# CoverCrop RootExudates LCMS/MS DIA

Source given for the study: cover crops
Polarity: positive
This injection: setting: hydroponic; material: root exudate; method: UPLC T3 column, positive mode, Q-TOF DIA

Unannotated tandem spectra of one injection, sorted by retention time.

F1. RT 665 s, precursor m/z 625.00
• 324.290;999
• 466.221;400
• 422.234;333
• 487.361;206
• 325.292;203
• 531.387;174
• 443.334;173
• 256.264;144
• 575.414;139
• 279.094;119
• 342.303;110
• 619.438;105
• 201.047;105
• 224.944;103
• 422.255;101
• 478.176;98
• 467.224;92
• 242.285;89
• 399.307;73
• 496.329;67
• 423.236;67
• 100.039;65
• 444.218;63
• 482.192;51
• 330.315;49
• 98.962;49
• 488.365;48
• 100.076;48
• 460.204;47
• 488.203;44
• 605.423;44
• 532.389;44
• 591.387;40

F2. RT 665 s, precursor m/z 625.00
• 324.290;999
• 466.222;405
• 422.235;361
• 325.293;202
• 487.362;181
• 531.387;147
• 443.334;145
• 575.413;130
• 279.094;120
• 342.303;111
• 224.944;109
• 619.439;106
• 201.047;105
• 478.178;105
• 242.284;92
• 422.257;84
• 467.224;82
• 496.329;81
• 256.264;76
• 444.217;67
• 399.309;66
• 100.040;66
• 423.235;56
• 100.076;54
• 330.315;54
• 355.283;52
• 460.203;49
• 98.962;48
• 482.194;48
• 488.203;47
• 95.086;45
• 368.426;43
• 518.343;43
• 496.830;41
• 318.278;41
• 259.242;40

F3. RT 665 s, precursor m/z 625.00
• 324.290;999
• 422.235;420
• 466.221;403
• 325.293;205
• 487.360;148
• 443.334;147
• 531.387;132
• 279.094;124
• 224.944;118
• 575.412;113
• 342.303;111
• 201.047;111
• 496.329;102
• 478.177;101
• 242.284;94
• 444.218;83
• 467.225;78
• 619.438;78
• 423.236;73
• 282.280;68
• 100.040;66
• 355.282;63
• 399.308;62
• 100.075;61
• 135.117;56
• 496.831;55
• 95.086;54
• 97.102;54
• 488.203;51
• 98.962;50
• 121.101;50
• 109.102;50
• 330.315;49
• 482.192;48
• 518.343;47
• 460.203;46

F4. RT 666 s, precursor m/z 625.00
• 324.290;999
• 466.221;444
• 422.234;410
• 325.293;213
• 443.334;135
• 487.360;134
• 496.329;134
• 279.094;132
• 201.047;129
• 224.944;127
• 531.387;119
• 282.280;112
• 478.177;110
• 444.221;107
• 342.303;103
• 95.086;97
• 135.117;93
• 242.285;90
• 467.225;89
• 575.413;87
• 97.101;83
• 355.282;82
• 100.076;77
• 423.235;76
• 121.102;74
• 107.086;72
• 100.040;68
• 399.308;67
• 247.243;66
• 496.831;66
• 83.086;64
• 619.439;63
• 109.101;63
• 422.259;62
• 93.070;62
• 81.070;61

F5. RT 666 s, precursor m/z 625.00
• 324.290;999
• 466.221;444
• 422.234;420
• 325.292;197
• 496.328;156
• 282.279;155
• 443.334;142
• 279.094;135
• 201.046;134
• 135.117;126
• 487.360;124
• 224.944;122
• 342.303;117
• 95.086;115
• 97.102;114
• 121.101;112
• 531.386;103
• 355.283;102
• 478.178;102
• 83.086;100
• 247.242;96
• 467.225;94
• 100.076;91
• 242.284;90
• 444.216;87
• 423.237;86
• 149.133;80
• 422.257;79
• 496.831;79
• 81.070;79
• 575.414;78
• 109.101;78
• 107.085;77
• 265.254;75
• 93.070;73
• 100.040;71

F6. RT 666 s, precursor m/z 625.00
• 324.290;999
• 466.221;455
• 422.234;440
• 325.293;200
• 496.330;196
• 282.280;188
• 279.094;149
• 135.117;147
• 95.086;145
• 443.334;144
• 97.101;132
• 201.047;131
• 247.243;128
• 121.102;127
• 83.086;122
• 224.944;121
• 487.360;119
• 342.304;113
• 355.283;111
• 100.076;106
• 478.177;103
• 107.086;102
• 496.830;96
• 444.214;96
• 265.253;94
• 467.223;93
• 242.285;93
• 531.387;91
• 93.070;90
• 81.070;90
• 149.132;89
• 109.102;88
• 69.070;84
• 423.236;82
• 488.203;71
• 575.411;68

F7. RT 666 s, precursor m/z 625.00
• 324.290;999
• 422.236;496
• 466.221;463
• 496.329;243
• 325.293;198
• 282.279;197
• 201.047;158
• 279.094;157
• 97.102;149
• 95.086;149
• 135.117;146
• 121.102;138
• 443.335;137
• 224.945;129
• 355.283;129
• 83.086;123
• 496.831;121
• 247.243;120
• 342.304;115
• 487.361;115
• 100.076;114
• 444.216;114
• 478.178;111
• 109.101;108
• 149.133;101
• 107.086;100
• 93.070;94
• 467.224;90
• 81.070;89
• 242.285;88
• 265.254;88
• 531.387;85
• 69.071;84
• 488.203;84
• 423.234;80
• 296.238;79

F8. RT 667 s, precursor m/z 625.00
• 324.290;999
• 422.235;470
• 466.221;469
• 496.328;287
• 325.293;178
• 282.280;176
• 279.094;163
• 201.047;162
• 443.335;149
• 496.831;143
• 135.117;136
• 224.944;127
• 342.306;125
• 355.282;124
• 95.086;122
• 487.360;122
• 100.076;120
• 478.177;118
• 97.101;117
• 121.102;117
• 83.086;111
• 444.214;106
• 247.243;100
• 423.238;99
• 467.224;91
• 107.086;90
• 296.238;90
• 149.133;88
• 93.070;88
• 109.101;87
• 265.253;86
• 81.070;83
• 242.285;83
• 488.204;82
• 407.241;79
• 531.386;78

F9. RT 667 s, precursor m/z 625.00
• 324.290;999
• 422.233;475
• 466.221;472
• 496.329;366
• 325.293;218
• 496.831;202
• 279.094;185
• 201.047;184
• 282.280;152
• 443.334;142
• 355.283;142
• 224.945;137
• 444.217;135
• 342.306;125
• 478.178;122
• 100.076;115
• 487.359;111
• 95.086;110
• 135.117;110
• 296.238;106
• 97.101;98
• 488.203;96
• 98.962;95
• 121.101;95
• 423.236;94
• 518.344;91
• 467.224;88
• 247.242;87
• 531.387;84
• 83.086;84
• 242.285;82
• 109.102;81
• 107.086;78
• 399.307;77
• 407.242;74
• 497.332;70

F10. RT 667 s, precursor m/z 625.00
• 324.290;999
• 466.221;500
• 422.233;484
• 496.330;451
• 496.831;240
• 279.094;220
• 201.047;202
• 325.292;200
• 443.335;173
• 355.283;165
• 342.307;151
• 444.215;147
• 224.944;146
• 487.361;126
• 296.237;116
• 478.177;114
• 98.962;112
• 100.076;108
• 518.344;107
• 488.204;105
• 282.280;102
• 467.226;100
• 423.236;99
• 95.087;96
• 399.308;93
• 135.117;84
• 97.102;83
• 422.256;83
• 318.280;81
• 531.387;80
• 497.333;79
• 242.285;75
• 385.179;75
• 310.254;73
• 368.426;71
• 591.386;69

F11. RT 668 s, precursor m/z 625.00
• 324.289;999
• 496.329;554
• 422.234;512
• 466.221;459
• 496.831;277
• 279.094;222
• 201.047;202
• 325.292;200
• 443.334;177
• 355.282;167
• 342.307;149
• 224.944;147
• 296.238;138
• 487.360;136
• 444.215;128
• 98.962;119
• 478.179;118
• 518.343;111
• 100.076;110
• 488.203;105
• 399.308;100
• 276.176;92
• 467.225;91
• 497.332;91
• 423.237;91
• 242.285;88
• 318.280;77
• 95.086;77
• 368.425;75
• 385.179;73
• 310.252;72
• 306.279;70
• 531.387;70
• 301.076;67
• 591.385;65
• 292.207;62

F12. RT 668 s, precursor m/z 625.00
• 324.289;999
• 496.329;635
• 422.233;507
• 466.221;446
• 496.830;321
• 201.047;248
• 279.093;247
• 325.293;196
• 443.334;181
• 355.282;169
• 342.307;159
• 444.215;144
• 224.944;131
• 487.361;130
• 296.238;123
• 100.076;119
• 276.175;118
• 488.203;117
• 478.176;115
• 98.961;114
• 497.333;113
• 399.308;110
• 423.235;102
• 518.342;101
• 266.999;100
• 306.279;98
• 531.386;92
• 385.179;87
• 310.253;82
• 355.070;80
• 467.223;78
• 318.278;78
• 292.206;77
• 591.387;76
• 242.285;71
• 368.426;70

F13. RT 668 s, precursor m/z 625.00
• 324.289;999
• 496.329;843
• 422.234;514
• 466.220;472
• 496.831;428
• 279.094;271
• 201.047;270
• 443.334;211
• 325.293;203
• 267.000;196
• 355.282;194
• 342.309;175
• 487.359;171
• 355.070;160
• 276.175;154
• 444.214;154
• 98.962;150
• 296.237;139
• 488.204;136
• 224.944;135
• 497.333;130
• 100.076;126
• 399.309;125
• 478.176;124
• 518.343;123
• 310.253;110
• 385.179;104
• 467.225;98
• 306.278;93
• 298.255;92
• 318.277;90
• 124.087;89
• 423.235;88
• 301.076;86
• 368.426;86
• 292.207;84

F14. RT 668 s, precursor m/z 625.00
• 324.289;999
• 496.328;911
• 422.233;520
• 466.221;463
• 496.830;461
• 266.999;332
• 355.070;312
• 279.094;310
• 201.047;303
• 443.334;224
• 355.283;184
• 325.292;182
• 342.309;174
• 487.359;173
• 444.215;169
• 276.174;168
• 98.962;160
• 497.332;160
• 100.076;154
• 296.237;147
• 488.204;142
• 399.307;135
• 224.944;133
• 478.178;125
• 591.388;115
• 318.279;114
• 423.235;112
• 518.342;111
• 385.178;110
• 310.254;104
• 278.191;104
• 306.279;101
• 270.279;101
• 531.388;99
• 330.314;98
• 292.206;98

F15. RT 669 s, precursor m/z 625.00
• 496.329;999
• 324.289;836
• 496.830;533
• 266.999;477
• 422.233;472
• 355.070;388
• 466.221;386
• 279.093;280
• 201.047;262
• 443.334;219
• 487.358;189
• 497.333;174
• 325.293;169
• 98.961;158
• 270.280;151
• 342.310;148
• 276.175;147
• 444.213;147
• 356.071;140
• 100.076;138
• 399.307;136
• 355.282;135
• 306.279;129
• 224.944;127
• 385.179;124
• 488.202;120
• 296.239;118
• 518.341;110
• 478.177;108
• 310.253;108
• 318.278;102
• 531.387;94
• 292.207;93
• 278.191;92
• 330.315;92
• 301.076;92

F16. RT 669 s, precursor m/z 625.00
• 496.329;999
• 324.289;659
• 496.831;522
• 267.000;472
• 355.070;411
• 422.233;389
• 466.222;345
• 279.094;297
• 201.047;287
• 443.334;215
• 497.333;168
• 98.962;162
• 487.358;156
• 342.310;155
• 270.280;149
• 399.308;143
• 276.175;137
• 385.178;132
• 356.071;130
• 325.293;126
• 306.280;124
• 444.217;123
• 100.076;122
• 268.000;118
• 518.342;102
• 488.204;101
• 298.254;101
• 301.077;101
• 318.280;100
• 296.238;100
• 124.088;98
• 591.389;97
• 310.253;97
• 355.281;96
• 330.316;95
• 268.993;94

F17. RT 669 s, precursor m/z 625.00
• 496.329;999
• 324.289;567
• 496.831;544
• 266.999;468
• 355.070;422
• 422.234;351
• 279.094;302
• 201.047;301
• 466.221;262
• 443.334;217
• 497.333;197
• 487.359;162
• 98.962;160
• 270.279;146
• 385.179;140
• 100.076;138
• 399.309;130
• 342.310;124
• 356.071;120
• 330.315;119
• 325.293;118
• 376.318;117
• 444.215;115
• 276.175;109
• 268.000;107
• 310.254;105
• 318.277;102
• 531.388;99
• 296.238;97
• 306.279;97
• 292.207;93
• 224.945;92
• 591.388;91
• 278.190;91
• 298.252;90
• 274.160;85

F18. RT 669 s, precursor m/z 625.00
• 496.329;999
• 496.830;472
• 324.288;437
• 266.999;348
• 355.070;295
• 422.233;257
• 201.047;256
• 279.093;237
• 466.221;195
• 443.334;192
• 497.333;170
• 98.962;149
• 487.357;134
• 385.179;134
• 100.076;119
• 342.312;117
• 399.308;109
• 376.319;103
• 310.253;96
• 270.281;94
• 356.070;90
• 591.388;90
• 306.279;90
• 330.316;89
• 276.175;88
• 278.191;87
• 292.207;84
• 124.088;84
• 274.159;84
• 298.254;83
• 318.279;83
• 296.238;77
• 325.292;75
• 368.426;73
• 531.386;73
• 518.341;72

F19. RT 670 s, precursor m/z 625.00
• 496.329;999
• 496.831;548
• 324.289;385
• 279.094;267
• 201.047;262
• 267.000;261
• 422.234;245
• 355.071;240
• 443.334;192
• 466.221;188
• 497.332;186
• 385.178;151
• 98.962;150
• 487.360;132
• 376.319;125
• 100.076;125
• 399.307;120
• 306.279;116
• 342.312;113
• 276.175;102
• 330.315;101
• 274.160;99
• 318.279;95
• 310.252;90
• 301.076;89
• 270.280;84
• 531.387;84
• 278.190;84
• 292.207;83
• 298.254;83
• 296.237;80
• 591.388;77
• 325.293;74
• 124.087;72
• 488.204;72
• 444.215;69

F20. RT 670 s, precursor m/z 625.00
• 496.329;999
• 496.831;492
• 324.288;278
• 201.047;253
• 279.094;251
• 443.334;187
• 422.232;180
• 497.333;155
• 385.178;153
• 98.962;150
• 267.000;140
• 487.360;136
• 355.070;132
• 466.221;131
• 274.160;118
• 100.076;109
• 399.309;107
• 306.280;97
• 318.280;91
• 276.175;91
• 310.253;84
• 376.318;83
• 278.190;82
• 301.076;80
• 342.314;79
• 591.388;78
• 292.207;77
• 322.253;77
• 330.316;75
• 124.087;75
• 531.387;74
• 296.237;71
• 368.426;71
• 294.222;69
• 298.254;69
• 518.343;64

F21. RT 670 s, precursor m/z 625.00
• 496.329;999
• 496.830;514
• 201.047;246
• 279.094;246
• 324.287;235
• 443.334;180
• 385.179;168
• 98.962;147
• 497.332;140
• 422.232;130
• 487.361;122
• 100.075;113
• 274.160;111
• 399.309;110
• 466.221;106
• 306.279;95
• 276.176;92
• 310.253;89
• 262.160;82
• 298.253;82
• 318.279;81
• 342.315;80
• 296.237;78
• 531.384;77
• 124.087;76
• 591.386;75
• 301.075;72
• 278.190;70
• 308.237;68
• 376.317;67
• 368.426;66
• 267.000;64
• 292.205;64
• 322.253;63
• 518.341;60
• 294.220;60

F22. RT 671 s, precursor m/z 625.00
• 496.328;999
• 496.831;539
• 201.046;245
• 279.094;233
• 324.287;214
• 385.179;202
• 443.334;188
• 497.332;163
• 98.961;157
• 100.076;135
• 422.232;123
• 487.359;120
• 274.159;112
• 306.279;112
• 342.312;99
• 276.175;98
• 466.222;97
• 399.307;97
• 278.190;93
• 310.253;92
• 292.207;87
• 124.087;87
• 318.280;83
• 591.387;82
• 262.159;80
• 298.254;79
• 296.237;77
• 368.427;76
• 531.385;75
• 322.253;69
• 308.238;68
• 100.958;66
• 301.076;65
• 294.221;59
• 330.316;57
• 344.331;55

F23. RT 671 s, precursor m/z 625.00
• 496.328;999
• 496.831;528
• 279.093;270
• 201.047;256
• 385.178;206
• 324.286;189
• 443.333;187
• 497.332;185
• 98.961;161
• 487.360;134
• 100.076;122
• 306.279;106
• 399.308;106
• 422.232;101
• 274.158;98
• 276.175;96
• 278.190;94
• 466.221;91
• 124.088;87
• 531.386;84
• 318.279;84
• 301.076;84
• 262.159;84
• 308.237;83
• 310.253;82
• 292.206;81
• 591.385;76
• 270.280;74
• 298.253;73
• 95.086;71
• 296.238;71
• 342.314;70
• 368.425;68
• 322.254;66
• 344.330;61
• 294.221;58

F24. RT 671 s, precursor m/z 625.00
• 496.329;999
• 496.831;487
• 279.094;277
• 201.046;228
• 385.178;227
• 443.335;189
• 98.962;156
• 497.332;155
• 270.280;143
• 487.359;131
• 100.076;128
• 324.289;121
• 306.280;111
• 318.279;103
• 399.309;103
• 310.253;89
• 301.075;88
• 422.232;87
• 278.191;86
• 591.385;84
• 276.175;82
• 342.316;81
• 308.238;80
• 274.160;79
• 124.087;77
• 531.386;74
• 292.206;74
• 296.238;72
• 376.320;72
• 344.330;71
• 262.159;70
• 298.253;67
• 294.224;64
• 466.221;64
• 100.957;62
• 532.340;62

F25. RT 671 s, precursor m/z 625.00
• 496.329;999
• 496.830;507
• 385.178;285
• 279.094;260
• 270.280;259
• 201.047;257
• 443.333;196
• 98.962;159
• 497.331;150
• 324.287;127
• 487.360;123
• 100.076;122
• 310.253;111
• 306.279;111
• 399.308;107
• 276.176;97
• 376.319;94
• 318.279;90
• 278.190;88
• 301.077;88
• 296.237;84
• 342.313;79
• 308.237;78
• 344.331;74
• 292.206;73
• 531.386;73
• 322.253;73
• 422.230;71
• 591.385;71
• 368.425;71
• 124.087;70
• 294.221;68
• 274.160;66
• 298.254;61
• 95.086;61
• 492.236;60

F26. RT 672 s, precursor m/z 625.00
• 496.329;999
• 496.830;482
• 270.279;389
• 385.178;349
• 279.094;273
• 201.047;270
• 443.334;190
• 98.962;165
• 497.332;162
• 324.286;153
• 100.076;131
• 487.359;130
• 376.318;121
• 399.309;115
• 292.207;101
• 306.279;100
• 278.191;99
• 344.331;95
• 310.254;94
• 318.279;89
• 124.087;89
• 301.076;89
• 531.387;86
• 308.236;85
• 296.238;84
• 276.175;83
• 274.162;76
• 342.315;75
• 271.283;75
• 95.086;69
• 100.958;69
• 422.234;69
• 591.388;68
• 298.253;67
• 532.340;66
• 294.222;64

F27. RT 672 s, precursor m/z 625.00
• 496.328;999
• 270.280;577
• 496.831;530
• 385.179;390
• 201.047;271
• 279.093;260
• 443.333;207
• 98.962;169
• 497.332;166
• 487.360;150
• 376.318;146
• 100.077;142
• 399.307;125
• 271.282;106
• 344.331;104
• 324.284;102
• 306.279;100
• 318.279;95
• 310.254;92
• 278.190;92
• 276.175;90
• 591.387;85
• 301.075;85
• 342.314;85
• 296.238;82
• 308.236;82
• 492.239;81
• 292.206;80
• 322.253;77
• 124.086;74
• 531.385;74
• 298.254;73
• 386.180;70
• 532.340;69
• 100.958;69
• 95.085;69

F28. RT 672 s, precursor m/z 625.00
• 496.328;999
• 270.279;747
• 496.830;517
• 385.178;453
• 279.093;335
• 201.046;308
• 443.334;214
• 98.962;187
• 497.332;181
• 376.319;162
• 100.076;148
• 487.360;146
• 276.175;119
• 399.309;118
• 306.279;118
• 271.283;117
• 344.331;111
• 301.075;107
• 292.206;107
• 310.253;104
• 296.238;104
• 318.277;101
• 278.191;98
• 531.388;95
• 124.087;95
• 342.315;93
• 532.338;93
• 322.253;91
• 308.237;88
• 95.085;82
• 591.387;81
• 386.181;73
• 492.236;73
• 324.291;73
• 100.957;70
• 282.222;69

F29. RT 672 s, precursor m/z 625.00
• 496.329;999
• 270.280;735
• 385.178;509
• 496.831;502
• 279.094;328
• 201.047;300
• 443.333;227
• 98.962;175
• 100.076;167
• 276.175;167
• 487.360;166
• 497.332;157
• 399.309;137
• 376.319;132
• 306.280;126
• 271.283;123
• 310.253;122
• 344.332;115
• 292.207;114
• 318.279;113
• 296.238;107
• 301.077;107
• 124.088;101
• 95.086;101
• 531.388;97
• 324.287;93
• 342.315;91
• 308.238;91
• 278.191;91
• 492.236;89
• 386.182;89
• 591.388;87
• 322.253;81
• 282.222;78
• 294.222;76
• 100.957;75

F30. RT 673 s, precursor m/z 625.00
• 496.329;999
• 270.280;668
• 385.179;612
• 496.831;509
• 279.094;350
• 201.047;327
• 276.175;251
• 443.334;223
• 98.962;194
• 100.076;165
• 487.361;159
• 497.331;159
• 399.309;143
• 278.190;126
• 271.284;123
• 318.279;122
• 306.280;122
• 344.330;120
• 492.237;117
• 310.253;115
• 124.087;114
• 292.206;114
• 296.238;114
• 301.077;112
• 386.182;104
• 342.315;102
• 591.388;101
• 376.317;99
• 322.253;98
• 531.388;98
• 308.237;95
• 532.338;87
• 95.086;87
• 324.286;86
• 100.958;82
• 277.178;79
